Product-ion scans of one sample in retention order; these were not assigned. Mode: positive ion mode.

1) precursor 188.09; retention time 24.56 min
59.974 7
98.936 7
110.048 11
111.028 12
126.013 31
127.945 15
141.988 11
146.158 18
147.004 7
148.127 7
155.114 6
156.109 12
160.154 19
169.964 100
171.099 8

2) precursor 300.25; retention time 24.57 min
89.931 100
188.048 5
203.842 4
241.138 16
254.089 7
254.985 4
257.209 6
258.277 10
282.067 57
283.126 19

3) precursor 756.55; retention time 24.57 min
291.000 8
321.389 76
388.277 62
458.449 28
522.838 41
548.712 33
572.280 94
603.000 12
608.938 99
613.284 57
645.254 49
657.111 25
675.852 85
684.583 11
692.141 84
695.315 100
696.283 18
697.158 92
712.135 29
720.038 59
721.098 69
726.945 56
737.813 73
738.583 9
739.324 59

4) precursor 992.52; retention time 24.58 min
450.156 36
463.362 14
507.206 44
655.573 40
696.603 59
699.204 38
733.361 20
771.533 92
839.251 39
843.062 81
864.278 18
884.193 15
886.074 48
905.524 52
948.058 100
956.203 27
974.205 19

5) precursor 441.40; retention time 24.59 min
265.149 8
269.150 9
271.181 9
272.031 8
277.125 12
299.342 13
315.218 27
332.293 10
342.949 10
367.895 9
371.423 10
373.168 17
378.116 12
380.458 24
381.443 12
383.170 16
384.070 8
395.248 27
395.990 12
397.042 22
398.275 9
400.096 9
409.037 8
410.322 8
413.097 19
423.059 100
424.184 48
432.200 11

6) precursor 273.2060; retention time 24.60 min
185.012 4
199.016 40
216.964 6
241.086 100
255.195 13
259.087 11

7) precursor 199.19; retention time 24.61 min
80.886 34
81.893 11
82.939 30
84.014 21
86.980 13
93.018 14
96.099 11
97.057 30
97.999 19
99.914 17
108.002 9
110.955 12
112.060 20
114.008 11
120.931 18
121.991 10
125.080 13
126.000 10
139.166 10
149.022 9
157.138 35
164.204 9
167.026 10
171.038 34
171.933 14
180.940 100
182.091 15
184.140 17

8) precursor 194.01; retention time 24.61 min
83.119 5
92.984 5
95.045 10
110.069 9
111.999 11
124.008 7
125.058 15
129.060 4
134.045 6
134.989 32
135.945 33
138.124 5
148.168 23
149.120 18
150.119 31
150.987 48
152.111 60
153.001 34
156.068 4
163.169 13
164.052 5
165.067 18
166.075 28
175.164 25
175.928 100
177.133 36
178.021 11
178.881 6

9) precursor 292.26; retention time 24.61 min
219.121 100
232.217 4
249.190 4
264.273 5
274.112 18
275.104 9

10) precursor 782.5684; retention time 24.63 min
241.034 5
245.121 5
338.389 8
371.054 8
414.455 12
422.793 33
432.840 12
457.263 49
504.414 25
508.368 11
520.859 13
579.278 11
654.198 15
666.423 13
719.620 14
763.986 48
765.217 100

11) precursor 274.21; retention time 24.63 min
185.990 4
198.984 18
200.201 40
218.059 7
230.073 5
232.149 6
240.852 5
242.083 100
256.128 18
257.184 6
260.189 9

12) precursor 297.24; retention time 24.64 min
225.103 5
233.029 5
237.025 5
238.140 6
241.090 4
251.098 7
252.190 10
253.103 6
255.177 4
261.194 10
279.087 100
280.124 6
281.293 12

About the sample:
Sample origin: Ircinia campana
Mass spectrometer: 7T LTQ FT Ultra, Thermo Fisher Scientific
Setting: near-shore hard bottom reef
Method: reverse phase LC, positive ESI, FT-ICR
Treatment: inhalant reef water
Material: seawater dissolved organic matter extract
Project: MetaboLights MTBLS281 - GNPS Sponge exhalent seawater contains a unique chemical profile of dissolved organic matter
